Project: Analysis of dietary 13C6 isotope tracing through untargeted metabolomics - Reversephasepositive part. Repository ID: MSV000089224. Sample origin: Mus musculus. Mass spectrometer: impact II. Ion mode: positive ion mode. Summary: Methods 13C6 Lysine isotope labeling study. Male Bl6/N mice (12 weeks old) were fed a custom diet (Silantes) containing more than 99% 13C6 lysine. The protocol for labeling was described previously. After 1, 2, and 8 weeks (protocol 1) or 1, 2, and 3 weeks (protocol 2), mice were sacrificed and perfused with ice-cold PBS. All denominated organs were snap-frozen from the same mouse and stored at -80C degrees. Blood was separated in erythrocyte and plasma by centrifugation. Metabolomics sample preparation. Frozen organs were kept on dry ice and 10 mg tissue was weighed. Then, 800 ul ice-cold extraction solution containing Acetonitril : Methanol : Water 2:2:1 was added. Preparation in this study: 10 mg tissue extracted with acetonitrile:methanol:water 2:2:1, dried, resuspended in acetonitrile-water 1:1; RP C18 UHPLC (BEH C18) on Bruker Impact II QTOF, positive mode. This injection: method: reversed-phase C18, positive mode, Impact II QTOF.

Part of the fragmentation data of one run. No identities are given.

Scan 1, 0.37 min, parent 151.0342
66.0188 , 50
67.0207 , 9
68.9821 , 100
69.9831 , 9
82.0138 , 31
86.9926 , 23
89.0974 , 30
96.9886 , 9
100.0237 , 5
105.0039 , 6
108.9614 , 4
110.0090 , 92
111.0091 , 10
112.0067 , 9
128.0196 , 28
129.0170 , 4
130.0177 , 5
136.1051 , 4

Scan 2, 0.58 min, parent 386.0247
126.0223 , 18
134.0438 , 15
134.9845 , 7
136.0611 , 9
148.0036 , 11
163.9775 , 100
165.9756 , 13
169.9870 , 7
174.0172 , 11
187.9591 , 5
201.9357 , 9
222.9884 , 7
250.9704 , 6
288.0499 , 6
386.0264 , 20

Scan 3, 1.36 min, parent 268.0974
119.0346 , 11
136.0614 , 100
137.0459 , 21
137.0642 , 6

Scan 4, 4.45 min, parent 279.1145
77.0393 , 4
90.0348 , 4
102.0362 , 5
105.0696 , 4
130.0310 , 15
130.0668 , 5
132.0822 , 4
135.0536 , 4
136.0614 , 14
164.0509 , 4
179.9285 , 4
195.9121 , 11
213.9233 , 4
279.1165 , 100

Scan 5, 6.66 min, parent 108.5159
55.9341 , 20
56.9869 , 4
57.9346 , 69
59.9303 , 7
69.9932 , 6
70.9896 , 4
71.9403 , 4
72.9363 , 13
74.9971 , 5
77.0012 , 8
77.9991 , 39
78.9990 , 63
79.9967 , 4
81.9371 , 15
82.9960 , 11
83.9969 , 20
87.0041 , 70
88.0042 , 100
89.0016 , 12
93.0019 , 8
96.0091 , 9
97.0093 , 46
98.0000 , 27
98.9617 , 8
99.9469 , 7

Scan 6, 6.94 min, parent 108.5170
55.9346 , 21
57.9347 , 71
59.9295 , 8
68.9933 , 8
69.9944 , 4
72.9370 , 10
77.0015 , 4
77.9984 , 36
78.9987 , 43
79.9960 , 10
81.9374 , 8
82.9965 , 13
83.9967 , 22
87.0037 , 42
88.0042 , 100
89.0020 , 8
93.0022 , 9
96.0087 , 8
97.0097 , 38
98.0005 , 29
98.9608 , 7

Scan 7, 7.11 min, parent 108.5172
55.9342 , 14
57.9346 , 78
59.9299 , 7
68.9936 , 5
70.9904 , 4
72.9372 , 13
74.9974 , 6
77.9988 , 32
78.9988 , 65
79.9964 , 9
81.9373 , 13
82.9959 , 16
83.9969 , 18
87.0038 , 40
88.0043 , 100
89.0015 , 6
93.0024 , 7
96.0095 , 13
97.0091 , 47
98.0008 , 13
99.9484 , 6
106.0142 , 5

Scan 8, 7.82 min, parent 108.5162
55.9341 , 5
57.9346 , 80
59.9299 , 9
72.9366 , 8
77.9982 , 14
78.9988 , 71
79.9959 , 8
81.9373 , 6
82.9956 , 9
83.9964 , 23
84.9933 , 4
87.0044 , 24
88.0042 , 100
89.0021 , 9
93.0023 , 6
97.0095 , 51
97.9995 , 25
98.9608 , 7
99.9479 , 4
106.0144 , 7

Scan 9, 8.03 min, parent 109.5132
55.9344 , 6
57.9346 , 75
59.9300 , 27
65.9925 , 6
77.9983 , 8
78.9988 , 66
79.9965 , 26
81.9371 , 4
83.9966 , 21
84.9940 , 11
87.0038 , 14
88.0041 , 100
89.0018 , 36
93.0021 , 11
97.0096 , 41
98.0009 , 31
98.9617 , 7
98.9977 , 7
106.0148 , 9

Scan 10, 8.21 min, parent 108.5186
55.9345 , 7
57.9347 , 71
59.9302 , 7
69.9931 , 4
77.9988 , 12
78.9990 , 67
79.9975 , 6
83.9971 , 18
87.0043 , 14
88.0044 , 100
89.0025 , 9
93.0020 , 10
97.0097 , 37
98.0003 , 28
98.9611 , 6
106.0149 , 4

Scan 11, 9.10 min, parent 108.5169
57.9347 , 36
59.9297 , 6
69.9941 , 4
77.9989 , 5
78.9988 , 61
79.9964 , 7
83.9967 , 27
87.0037 , 6
88.0042 , 100
89.0019 , 9
93.0022 , 9
97.0095 , 43
98.0000 , 28
98.9613 , 7
106.0150 , 6

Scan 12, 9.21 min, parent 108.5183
57.9347 , 63
59.9301 , 8
77.9990 , 4
78.9991 , 64
79.9972 , 5
83.9967 , 25
87.0038 , 4
88.0042 , 100
89.0013 , 5
93.0024 , 10
97.0095 , 45
98.0003 , 23
98.9611 , 7
106.0148 , 8

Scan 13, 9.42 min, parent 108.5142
57.9346 , 73
59.9302 , 9
69.9938 , 6
77.9989 , 4
78.9989 , 69
79.9960 , 9
83.9968 , 24
88.0041 , 100
89.0021 , 14
93.0024 , 6
97.0091 , 39
98.0000 , 23
98.9609 , 7
106.0142 , 6

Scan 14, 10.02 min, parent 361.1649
77.0386 , 4
105.0331 , 71
163.0753 , 100
164.0787 , 7

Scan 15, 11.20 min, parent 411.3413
184.0731 , 2
411.3443 , 100

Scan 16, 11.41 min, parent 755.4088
184.0730 , 35
337.1042 , 100
338.1079 , 19

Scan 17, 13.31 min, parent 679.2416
337.1047 , 66
338.1070 , 11
365.1356 , 100
366.1394 , 29

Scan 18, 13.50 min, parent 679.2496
337.1041 , 49
338.1085 , 10
365.1358 , 100
366.1377 , 18

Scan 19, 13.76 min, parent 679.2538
337.1046 , 44
338.1078 , 8
365.1359 , 100
366.1398 , 20

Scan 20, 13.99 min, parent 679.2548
337.1042 , 53
338.1082 , 10
365.1354 , 100
366.1391 , 17

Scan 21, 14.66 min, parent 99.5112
56.9645 , 15
57.9345 , 58
59.9300 , 34
61.0074 , 4
61.9273 , 6
70.0124 , 9
70.9919 , 5
74.9373 , 20
76.9328 , 9
78.9988 , 69
79.9962 , 24
80.9949 , 5
83.9964 , 25
84.9456 , 7
84.9944 , 13
86.9403 , 4
88.0040 , 100
89.0016 , 37
90.0007 , 5
93.0016 , 13
97.0091 , 41
98.0009 , 41

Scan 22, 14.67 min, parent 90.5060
57.9346 , 100
59.9301 , 38
61.9274 , 5
78.9991 , 15
79.9964 , 5
83.9977 , 4
84.9456 , 7
88.0042 , 25
89.0024 , 6

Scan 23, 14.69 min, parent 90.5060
57.9348 , 100
59.9298 , 37
61.9276 , 7
65.9917 , 5
74.9979 , 4
78.9987 , 12
83.9373 , 4
83.9976 , 6
88.0042 , 24
89.0023 , 8

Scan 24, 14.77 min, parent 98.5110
55.9337 , 8
56.9646 , 11
57.9348 , 60
59.9300 , 32
68.9954 , 4
69.9907 , 5
70.0128 , 12
70.9909 , 9
71.9402 , 6
72.9362 , 7
74.9375 , 12
74.9981 , 4
76.9329 , 5
77.9987 , 13
78.9984 , 40
79.0176 , 19
79.9961 , 10
80.9749 , 6
83.9958 , 14
84.9457 , 9
87.0039 , 26
88.0044 , 100
89.0020 , 30
90.0001 , 10
97.0093 , 31

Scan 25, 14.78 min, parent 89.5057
54.9373 , 10
55.9344 , 36
57.9346 , 100
59.9301 , 40
65.9918 , 13
70.9901 , 5
71.9400 , 13
72.9366 , 17
74.9368 , 9
74.9974 , 12
77.9986 , 5
78.9999 , 9
79.9970 , 6
80.9401 , 6
81.9366 , 9
83.9379 , 5
84.9929 , 6
86.9430 , 4
87.0050 , 9
88.0047 , 18

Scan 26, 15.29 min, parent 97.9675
55.9340 , 100
56.9422 , 30
57.9345 , 24
59.9301 , 12
62.9629 , 8
63.0233 , 6
68.9931 , 10
70.9423 , 5
71.9288 , 20
72.9370 , 80
74.9378 , 9
77.9982 , 46
78.9993 , 14
79.9968 , 5
80.9714 , 5
81.9371 , 33
82.9958 , 20
83.9966 , 6
87.0038 , 80
88.0044 , 19
90.9482 , 5
96.0100 , 10

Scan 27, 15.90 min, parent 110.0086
55.9341 , 33
57.9345 , 11
59.9305 , 7
68.9932 , 12
72.9369 , 26
77.9986 , 76
78.9984 , 14
79.9965 , 5
81.9374 , 23
81.9993 , 6
82.9965 , 29
83.9965 , 6
86.0063 , 11
87.0037 , 100
88.0039 , 31
89.0012 , 8
93.0010 , 4
96.0091 , 17
97.0095 , 13
98.0015 , 6
98.9971 , 4
99.9478 , 11
